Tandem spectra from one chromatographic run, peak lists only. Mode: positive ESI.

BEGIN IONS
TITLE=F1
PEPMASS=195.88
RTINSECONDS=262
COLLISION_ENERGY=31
89.12 1
133.09 2
134.21 2
135.08 2
137.12 2
149.16 2
150.29 2
151.04 5
153.07 1
154.12 2
163.27 11
164.03 100
167.07 3
168.15 2
177.06 6
178.06 7
179.11 3
181.86 2
END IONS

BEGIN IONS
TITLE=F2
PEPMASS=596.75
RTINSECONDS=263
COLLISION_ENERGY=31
221.17 14
229.55 9
243.12 9
251.66 10
273.63 13
291.17 7
295.45 11
300.11 6
305.89 12
320.59 13
335.20 10
349.83 9
364.55 10
379.11 6
555.20 7
561.48 11
576.22 13
585.12 100
END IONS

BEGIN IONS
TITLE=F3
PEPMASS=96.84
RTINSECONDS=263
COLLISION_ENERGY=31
55.15 95
67.11 7
68.48 8
69.17 100
79.10 74
97.21 9
END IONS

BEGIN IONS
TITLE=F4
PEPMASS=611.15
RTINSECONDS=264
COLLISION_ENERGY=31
199.17 10
221.11 18
229.62 13
251.65 21
264.99 12
273.56 16
295.57 15
300.22 11
305.97 14
317.54 10
320.53 16
335.31 13
349.70 17
355.01 10
364.22 10
575.98 13
590.57 19
599.69 100
END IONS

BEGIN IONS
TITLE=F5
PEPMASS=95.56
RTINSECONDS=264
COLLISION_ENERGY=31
63.22 8
67.14 100
68.03 24
77.09 16
95.34 56
END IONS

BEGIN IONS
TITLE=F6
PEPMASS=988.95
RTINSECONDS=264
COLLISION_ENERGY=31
503.18 6
523.37 6
602.20 4
817.32 21
818.24 8
871.69 5
904.86 31
916.37 5
919.40 8
920.06 5
927.92 3
951.58 9
955.97 44
957.82 26
958.58 5
963.43 100
964.15 34
965.54 5
END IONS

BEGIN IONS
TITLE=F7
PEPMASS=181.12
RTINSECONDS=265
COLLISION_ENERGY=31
121.17 1
132.29 5
133.16 63
134.11 100
135.12 26
136.18 1
137.15 1
138.15 1
149.00 39
152.17 1
153.09 1
160.85 3
162.05 5
163.08 9
164.16 2
END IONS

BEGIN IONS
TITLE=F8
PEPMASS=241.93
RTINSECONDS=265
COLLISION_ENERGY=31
225.10 100
END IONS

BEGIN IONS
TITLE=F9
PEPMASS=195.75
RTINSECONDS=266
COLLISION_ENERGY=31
89.10 4
91.10 4
105.04 8
133.20 4
135.15 4
137.12 4
149.07 6
151.02 100
152.12 9
153.19 4
154.17 6
163.17 38
163.96 97
167.08 9
168.10 4
177.09 22
178.09 22
179.14 4
END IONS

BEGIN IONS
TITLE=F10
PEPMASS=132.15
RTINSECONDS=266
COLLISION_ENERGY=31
86.14 100
114.06 1
END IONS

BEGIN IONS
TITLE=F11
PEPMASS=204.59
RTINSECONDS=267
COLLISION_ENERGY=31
60.23 5
126.11 4
145.09 4
158.07 5
159.07 6
160.08 6
160.97 40
168.21 4
169.07 8
170.04 5
171.97 12
173.05 8
176.27 3
177.11 8
178.98 8
185.47 5
186.20 53
187.17 100
END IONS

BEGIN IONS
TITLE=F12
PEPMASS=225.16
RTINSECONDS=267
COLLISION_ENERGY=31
119.11 7
133.13 100
134.16 9
151.12 1
161.12 42
162.16 5
165.15 10
174.13 20
175.22 2
177.11 3
179.16 3
189.08 5
192.13 4
207.07 51
208.10 7
END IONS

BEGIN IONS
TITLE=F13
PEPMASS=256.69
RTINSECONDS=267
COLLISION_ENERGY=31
129.20 12
194.10 12
199.13 26
209.96 26
211.05 28
212.14 18
213.04 27
214.10 14
220.07 11
224.01 40
224.97 50
227.04 37
228.03 21
229.08 20
238.16 69
239.13 100
241.37 12
242.99 14
END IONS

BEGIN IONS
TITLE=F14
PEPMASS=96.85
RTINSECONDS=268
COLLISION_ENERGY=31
55.16 100
67.20 7
69.07 65
79.07 48
80.17 2
END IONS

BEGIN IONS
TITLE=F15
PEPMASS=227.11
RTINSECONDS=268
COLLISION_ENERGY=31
119.17 5
120.13 7
133.16 78
134.13 100
135.16 5
161.12 23
162.15 54
166.10 11
167.09 7
174.15 12
175.15 23
180.09 4
190.09 7
191.16 4
193.11 3
195.11 4
208.06 69
209.12 53
END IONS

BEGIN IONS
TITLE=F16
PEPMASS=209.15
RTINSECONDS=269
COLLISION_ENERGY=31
133.11 10
134.12 100
135.09 25
END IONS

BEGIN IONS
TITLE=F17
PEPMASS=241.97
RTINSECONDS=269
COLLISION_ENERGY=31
225.10 100
END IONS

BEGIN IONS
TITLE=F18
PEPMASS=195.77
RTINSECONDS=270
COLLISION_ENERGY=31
89.15 7
105.02 10
133.20 5
134.13 6
135.12 8
137.20 10
139.13 9
149.21 14
150.11 9
151.06 100
152.14 12
153.03 9
154.13 10
163.01 26
164.04 22
167.16 12
177.10 41
178.12 27
END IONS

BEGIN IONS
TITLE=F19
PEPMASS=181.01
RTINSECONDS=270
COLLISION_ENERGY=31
132.09 3
133.14 61
134.13 100
135.18 23
138.25 2
148.93 17
152.05 1
153.11 1
160.97 2
162.06 4
163.09 7
164.14 1
END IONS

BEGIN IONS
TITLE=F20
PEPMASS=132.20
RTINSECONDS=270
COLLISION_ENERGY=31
86.12 100
89.10 1
104.02 1
113.03 1
114.06 2
END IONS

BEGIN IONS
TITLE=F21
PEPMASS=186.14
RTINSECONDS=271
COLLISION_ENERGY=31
110.07 100
111.12 9
123.11 10
126.09 11
139.08 19
140.16 13
141.12 8
143.08 7
149.16 12
151.11 8
153.05 18
153.97 14
157.04 20
158.14 9
167.08 96
168.21 45
169.05 58
170.10 9
END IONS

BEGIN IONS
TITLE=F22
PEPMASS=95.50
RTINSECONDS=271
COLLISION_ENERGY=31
63.04 12
67.13 100
68.11 12
END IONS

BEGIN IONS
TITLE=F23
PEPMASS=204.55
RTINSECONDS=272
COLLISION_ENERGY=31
60.19 9
126.12 11
148.12 4
158.11 10
159.09 8
160.08 8
161.02 70
167.93 5
169.05 13
170.03 13
171.97 46
173.03 12
176.31 6
177.05 7
178.94 15
186.07 100
187.06 89
188.01 5
END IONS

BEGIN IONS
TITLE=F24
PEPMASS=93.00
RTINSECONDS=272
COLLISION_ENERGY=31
73.17 18
74.28 29
74.95 100
77.27 64
END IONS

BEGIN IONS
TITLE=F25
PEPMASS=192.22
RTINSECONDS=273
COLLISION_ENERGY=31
100.12 2
119.06 100
120.07 6
159.97 1
164.13 1
174.07 1
175.06 1
END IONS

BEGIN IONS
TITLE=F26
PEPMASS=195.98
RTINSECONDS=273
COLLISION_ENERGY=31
133.14 1
135.18 1
149.16 1
150.32 1
151.08 8
152.16 1
153.04 1
154.13 2
163.89 100
167.10 2
177.16 5
178.13 5
179.13 2
181.78 2
END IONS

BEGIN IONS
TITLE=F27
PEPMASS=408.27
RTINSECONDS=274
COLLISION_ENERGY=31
173.07 24
174.22 3
208.14 2
253.18 8
271.17 4
273.19 2
288.22 16
289.25 5
290.27 3
306.20 40
307.22 6
316.20 13
317.19 3
334.10 9
345.29 8
362.23 100
363.21 19
390.21 3
END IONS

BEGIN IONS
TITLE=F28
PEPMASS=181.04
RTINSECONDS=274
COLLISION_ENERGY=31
132.22 4
133.13 67
134.14 100
135.08 22
148.96 45
153.03 1
160.89 2
162.01 5
163.05 9
164.14 1
END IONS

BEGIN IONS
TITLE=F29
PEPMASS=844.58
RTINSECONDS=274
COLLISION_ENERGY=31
511.70 35
516.16 32
610.28 45
622.05 31
645.22 29
698.86 32
706.45 29
722.52 72
738.52 35
756.74 100
762.89 40
770.43 29
791.28 36
793.02 38
815.49 65
825.61 53
827.40 53
829.21 71
END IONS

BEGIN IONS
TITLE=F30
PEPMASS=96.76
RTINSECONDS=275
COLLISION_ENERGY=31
55.17 100
69.09 58
79.13 56
82.34 3
END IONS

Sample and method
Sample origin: Rattus norvegicus
Instrument: Thermo Q Exactive Orbitrap
Method: positive mode, reversed phase C18-PFP
Material: brain tissue
This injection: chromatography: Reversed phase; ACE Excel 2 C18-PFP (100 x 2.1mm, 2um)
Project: Cocaine administration and withdrawal
